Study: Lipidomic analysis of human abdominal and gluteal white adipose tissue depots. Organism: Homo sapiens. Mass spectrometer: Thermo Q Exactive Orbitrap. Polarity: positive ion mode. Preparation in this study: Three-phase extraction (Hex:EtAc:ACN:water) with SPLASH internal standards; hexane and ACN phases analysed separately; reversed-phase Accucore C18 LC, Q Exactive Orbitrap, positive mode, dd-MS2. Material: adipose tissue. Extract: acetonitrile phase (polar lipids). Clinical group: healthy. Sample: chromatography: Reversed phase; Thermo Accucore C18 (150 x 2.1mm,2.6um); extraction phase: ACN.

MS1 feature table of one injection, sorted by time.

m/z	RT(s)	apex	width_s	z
303.2901	1562	4.6e4	77	-
450.8968	1565	5.2e4	120	-
624.9318	1565	4.9e4	53	-
329.1596	1565	4.6e4	11	-
329.3614	1568	5.1e4	45	-
907.7809	1570	5.4e4	24	-
830.8092	1573	5.5e4	48	-
874.7885	1573	4.6e4	16	-
557.8648	1576	5.7e4	77	-
325.2378	1576	5.3e4	61	-
409.3730	1576	4.1e4	24	-
269.1371	1578	4.5e4	29	-
454.8665	1581	5.2e4	27	-
300.2176	1581	4.9e4	43	-
294.2412	1584	6.2e4	208	-
696.5793	1584	5.1e4	35	-
659.5153	1584	5.0e4	40	-
886.7682	1586	5.6e4	21	-
357.2046	1586	5.3e4	13	-
408.9179	1586	4.7e4	40	-
481.2850	1589	5.6e4	59	-
298.2463	1589	5.4e4	151	-
372.1669	1589	4.4e4	21	-
369.2642	1592	5.0e4	61	-
556.9444	1594	5.5e4	165	-
261.1492	1594	4.4e4	29	-
416.3747	1597	5.0e4	42	-
358.1513	1600	6.0e4	13	-
708.5142	1600	5.4e4	35	-
328.2570	1600	5.2e4	50	-
267.2325	1602	5.7e4	34	-
252.2041	1602	4.9e4	27	-
797.7443	1605	4.3e4	19	-
305.1734	1608	4.7e4	27	-
390.3224	1610	4.8e4	24	-
389.2692	1610	4.6e4	16	-
832.2425	1613	7.6e4	548	-
296.2309	1613	4.9e4	42	-
480.3701	1613	4.2e4	16	-
283.2638	1616	1.8e5	1843	-
326.2333	1616	5.5e4	19	-
518.3706	1616	5.5e4	37	-
341.2690	1616	4.5e4	53	-
282.2798	1618	7.9e4	472	-
475.4159	1618	6.5e4	218	-
460.2937	1618	5.9e4	125	-
476.3310	1618	5.8e4	149	-
326.3426	1621	7.0e4	236	-
341.2330	1621	6.6e4	476	-
907.7808	1621	6.1e4	50	-
298.2026	1621	5.8e4	32	-
874.7877	1621	5.2e4	98	-
257.1906	1624	1.2e5	761	-
837.7378	1624	6.6e4	368	-
627.2380	1624	6.5e4	61	-
908.7924	1624	5.7e4	261	-
523.4736	1624	4.7e4	32	-
904.7631	1624	4.7e4	16	-
648.4640	1626	8.7e4	496	-
701.2563	1626	6.7e4	537	-
276.8790	1626	6.6e4	146	-
585.4779	1626	6.1e4	117	-
338.3426	1626	5.0e4	42	-
297.2067	1626	4.8e4	34	-
405.2648	1626	4.7e4	37	-
356.2894	1629	6.2e4	80	-
325.2378	1629	5.5e4	42	-
879.8216	1629	5.5e4	32	-
280.2358	1629	5.2e4	132	-
905.7623	1629	5.1e4	45	-
293.8692	1629	4.8e4	64	-
272.2227	1629	4.5e4	27	-
420.3199	1632	1.7e5	600	-
453.3990	1632	8.4e4	708	-
311.1273	1632	7.1e4	383	-
261.1493	1632	6.6e4	50	-
566.5717	1632	6.4e4	77	-
312.3268	1634	1.4e5	1276	-
593.5996	1634	7.0e4	372	-
699.5977	1634	6.0e4	109	-
548.3476	1634	4.3e4	19	-
274.8819	1637	9.3e4	385	-
359.8596	1637	8.9e4	286	-
665.4620	1637	8.5e4	796	-
281.2118	1637	5.6e4	149	-
726.6253	1637	5.5e4	48	-
377.3271	1639	1.1e5	905	-
263.0821	1639	9.0e4	515	-
291.8721	1639	7.8e4	292	-
555.7909	1639	5.9e4	13	-
481.2854	1639	4.9e4	16	-
536.1670	1642	1.5e5	507	1
422.3273	1642	1.3e5	292	-
371.1020	1642	8.6e4	699	-
450.3589	1642	7.7e4	289	-
528.7722	1642	5.8e4	50	-
402.3586	1642	5.8e4	151	-
281.8434	1642	5.4e4	69	-
761.2220	1642	5.3e4	69	-
497.4255	1645	9.0e4	777	-
